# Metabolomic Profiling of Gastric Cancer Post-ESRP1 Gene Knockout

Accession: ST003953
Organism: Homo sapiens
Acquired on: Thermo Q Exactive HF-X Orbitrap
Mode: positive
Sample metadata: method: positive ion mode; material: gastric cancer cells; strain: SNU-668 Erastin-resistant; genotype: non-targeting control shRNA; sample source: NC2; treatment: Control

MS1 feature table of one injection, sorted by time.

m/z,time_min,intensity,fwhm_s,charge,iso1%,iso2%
89.0713,6.12,1.1e6,37,-,-,-
446.2526,6.13,6.5e6,5,-,-,-
415.3087,6.13,4.3e6,20,-,-,-
473.2634,6.13,1.7e6,4,-,-,-
258.2787,6.14,4.5e6,3,-,-,-
476.3146,6.14,3.1e6,3,-,-,-
495.3459,6.14,2.9e6,2,-,-,-
493.2600,6.14,2.2e6,3,-,-,-
170.0962,6.14,1.8e6,3,-,-,-
214.1675,6.14,1.3e6,19,-,-,-
240.2319,6.14,1.3e6,3,-,-,-
79.0421,6.14,1.2e6,37,-,-,-
270.2421,6.14,9.1e5,7,-,-,-
358.2812,6.14,1.5e7,3,-,-,-
241.1729,6.14,9.4e6,3,1,15,-
451.2748,6.14,6.4e6,3,1,31,-
260.1674,6.14,2.9e6,4,-,-,-
395.3086,6.14,2.3e6,3,-,-,-
416.3360,6.14,2.2e6,3,-,-,-
471.2651,6.14,1.6e6,2,-,-,-
89.5072,6.14,1.5e6,9,-,-,-
509.2335,6.14,1.4e6,3,-,-,-
279.1012,6.14,1.3e6,2,-,-,-
341.2770,6.14,1.2e6,3,-,-,-
703.5731,6.14,9.7e5,3,-,-,-
376.2919,6.15,1.6e6,3,-,-,-
268.2629,6.15,1.6e6,4,-,-,-
531.2171,6.15,1.0e6,3,-,-,-
104.1153,6.15,9.6e5,9,-,-,-
448.3412,6.16,2.5e6,2,-,-,-
272.2943,6.16,1.8e6,4,-,-,-
475.3236,6.16,1.7e6,7,-,-,-
84.0782,6.17,3.5e6,9,-,-,-
197.0370,6.17,1.8e6,17,-,-,-
240.2682,6.17,1.1e6,3,-,-,-
299.1748,6.17,9.9e5,10,-,-,-
202.0159,6.17,8.6e5,9,-,-,-
83.0860,6.17,7.6e6,53,-,-,-
110.0202,6.17,5.6e6,22,-,-,-
457.2761,6.17,5.5e6,3,1,23,-
84.0670,6.17,4.3e6,8,-,-,-
386.3255,6.17,4.2e6,3,-,-,-
452.3204,6.17,2.5e6,3,-,-,-
442.3517,6.17,1.8e6,4,-,-,-
112.0181,6.17,1.3e6,4,-,-,-
90.0553,6.17,1.3e6,19,-,-,-
282.1898,6.17,1.0e6,6,-,-,-
355.2444,6.18,7.7e6,3,1,15,-
415.3010,6.18,7.1e6,2,1,23,-
327.2131,6.18,6.3e6,3,-,-,-
239.1611,6.18,5.4e6,3,-,-,-
418.3880,6.18,4.1e6,3,1,19,-
151.0724,6.18,4.0e6,3,-,-,-
424.3411,6.18,3.9e6,4,-,-,-
385.2550,6.18,3.4e6,3,-,-,-
282.2718,6.18,3.4e6,5,-,-,-
445.3121,6.18,3.3e6,3,-,-,-
357.2588,6.18,3.1e6,3,-,-,-
98.5123,6.18,2.3e6,17,-,-,-
195.0983,6.18,2.3e6,3,-,-,-
281.2945,6.18,2.3e6,3,-,-,-
225.1454,6.18,2.2e6,4,-,-,-
387.2707,6.18,1.6e6,2,-,-,-
223.1299,6.18,1.1e6,2,-,-,-
139.9877,6.18,8.7e5,7,-,-,-
182.9850,6.19,5.0e6,26,-,-,-
294.2421,6.19,2.2e6,7,-,-,-
181.1193,6.19,1.8e6,2,-,-,-
264.2683,6.19,1.1e6,4,-,-,-
167.1037,6.19,9.0e5,2,-,-,-
255.1561,6.19,9.0e5,3,-,-,-
322.2711,6.19,8.1e5,2,-,-,-
284.3306,6.20,8.3e6,3,-,-,-
186.1850,6.20,6.2e6,2,-,-,-
172.9562,6.20,2.8e6,15,-,-,-
79.0758,6.20,2.4e6,40,-,-,-
714.4926,6.20,2.1e6,2,-,-,-
102.1088,6.20,1.7e6,7,-,-,-
163.1326,6.20,8.7e5,3,-,-,-
102.1481,6.20,8.3e5,2,-,-,-
281.1644,6.21,3.8e6,7,-,-,-
342.3722,6.21,3.7e6,3,-,-,-
425.3433,6.21,1.8e6,5,-,-,-
252.2681,6.21,1.5e6,2,-,-,-
412.3412,6.21,1.6e6,5,-,-,-
328.3204,6.21,1.2e6,2,-,-,-
141.9586,6.21,1.2e6,16,-,-,-
277.2157,6.21,1.1e6,7,-,-,-
217.1044,6.21,1.0e6,4,-,-,-
323.2111,6.22,3.8e6,3,1,25,-
424.2507,6.22,1.5e6,2,-,-,-
362.2399,6.22,1.3e6,8,-,-,-
312.3254,6.22,1.3e6,8,-,-,-
474.3534,6.22,1.2e6,11,-,-,-
103.1318,6.23,1.3e7,3,-,-,-
286.3098,6.23,3.7e6,5,1,29,-
620.4358,6.23,2.4e6,3,1,42,-
664.4622,6.23,2.3e6,2,-,-,-
444.3673,6.23,2.1e6,3,-,-,-
360.3615,6.23,2.0e6,3,-,-,-
408.2921,6.23,1.2e6,3,-,-,-
235.1689,6.23,1.1e6,5,-,-,-
669.4169,6.23,9.2e5,3,-,-,-
203.1277,6.23,9.1e5,2,-,-,-
154.9901,6.24,1.7e6,22,-,-,-
249.1845,6.24,1.7e6,9,-,-,-
542.3224,6.24,1.0e6,3,-,-,-
282.1979,6.24,1.0e6,3,-,-,-
414.3569,6.24,1.0e7,3,1,30,-
399.1771,6.24,8.9e6,2,1,15,-
378.2479,6.24,4.1e6,2,-,-,-
746.5678,6.24,2.7e6,16,-,-,-
576.4093,6.24,2.2e6,3,-,-,-
259.1526,6.24,2.0e6,5,-,-,-
129.0182,6.24,1.8e6,5,-,-,-
185.0807,6.24,1.6e6,4,-,-,-
191.0700,6.25,1.2e7,3,1,9,-
205.0857,6.25,7.1e6,3,-,-,-
121.0285,6.25,5.9e6,3,-,-,-
167.0337,6.25,4.6e6,3,-,-,-
190.0496,6.25,3.6e6,3,-,-,-
532.3826,6.25,2.1e6,2,-,-,-
102.1467,6.25,2.1e6,4,-,-,-
342.1669,6.25,1.6e6,2,-,-,-
537.3389,6.25,1.6e6,2,-,-,-
315.1946,6.25,1.3e6,4,-,-,-
282.3645,6.25,1.1e6,5,-,-,-
470.3832,6.25,8.5e5,2,-,-,-
452.3722,6.25,8.4e5,2,-,-,-
83.0487,6.25,8.1e5,3,-,-,-
103.1318,6.26,1.4e7,2,-,-,-
493.3118,6.26,2.2e6,4,-,-,-
318.2396,6.27,8.4e6,4,1,23,-
261.2207,6.27,4.1e6,4,-,-,-
334.2135,6.27,2.1e6,6,-,-,-
518.3228,6.27,2.0e6,4,-,-,-
446.4192,6.27,1.8e6,2,-,-,-
720.5519,6.27,1.3e6,14,-,-,-
224.2005,6.27,1.2e6,8,-,-,-
313.2364,6.27,1.1e6,6,-,-,-
402.3933,6.28,6.5e6,4,1,26,-
449.2864,6.28,2.9e6,3,-,-,-
255.2428,6.28,2.6e6,2,-,-,-
405.2602,6.28,2.5e6,3,-,-,-
335.2184,6.28,2.3e6,4,-,-,-
282.3688,6.28,1.2e6,3,-,-,-
766.5301,6.28,1.2e6,2,-,-,-
312.3618,6.28,7.9e6,4,1,27,-
526.2917,6.28,4.5e6,3,-,-,-
722.5038,6.28,2.2e6,2,-,-,-
683.4317,6.28,1.8e6,3,-,-,-
747.5708,6.28,1.6e6,19,-,-,-
444.3309,6.28,1.2e6,3,-,-,-
522.3537,6.28,1.1e6,4,-,-,-
330.2630,6.28,1.0e6,2,-,-,-
727.4584,6.28,9.5e5,2,-,-,-
163.1479,6.28,9.4e5,4,-,-,-
305.1829,6.28,8.0e5,3,-,-,-
403.2318,6.29,1.1e7,3,1,26,-
441.1876,6.29,7.8e6,3,1,26,-
678.4775,6.29,3.0e6,3,1,69,-
317.2104,6.29,2.8e6,4,-,-,-
548.2736,6.29,1.5e6,2,-,-,-
490.2892,6.29,1.2e6,3,-,-,-
228.1956,6.29,1.2e6,11,-,-,-
111.0078,6.29,1.2e6,2,-,-,-
768.5887,6.29,1.1e6,8,-,-,-
331.2082,6.29,1.1e6,8,-,-,-
253.2404,6.29,9.0e5,8,-,-,-
119.0856,6.30,1.4e7,5,-,-,-
468.3076,6.30,5.4e6,3,1,24,-
276.2317,6.30,4.5e6,7,-,-,-
454.3877,6.30,4.4e6,4,1,28,-
634.4515,6.30,4.3e6,3,1,37,-
361.2728,6.30,3.9e6,4,-,-,-
639.4063,6.30,2.4e6,2,-,-,-
595.3799,6.30,2.4e6,4,-,-,-
311.2575,6.30,2.1e6,5,-,-,-
314.3412,6.30,1.7e6,2,-,-,-
772.5834,6.30,1.6e6,12,-,-,-
568.3377,6.30,1.5e6,3,-,-,-
611.3538,6.30,1.5e6,3,-,-,-
474.2579,6.30,1.4e6,4,-,-,-
655.3804,6.30,1.4e6,3,-,-,-
261.1304,6.30,1.2e6,18,-,-,-
475.2864,6.30,8.8e5,3,-,-,-
382.4398,6.31,9.8e6,3,1,27,-
502.2917,6.31,9.3e6,4,1,25,-
590.4250,6.31,4.8e6,3,1,33,-
452.2761,6.31,3.8e6,5,-,-,-
566.3204,6.31,1.4e6,4,-,-,-
148.0967,6.31,1.0e6,12,-,-,-
643.2834,6.31,9.9e5,3,-,-,-
339.2886,6.31,8.6e5,10,-,-,-
177.0880,6.31,1.2e7,4,-,-,-
517.3699,6.31,1.1e7,3,1,31,-
399.2705,6.31,9.3e6,3,1,16,-
288.1985,6.31,6.8e6,5,1,19,-
226.2163,6.31,5.2e6,6,1,18,-
544.3387,6.31,5.1e6,4,1,35,-
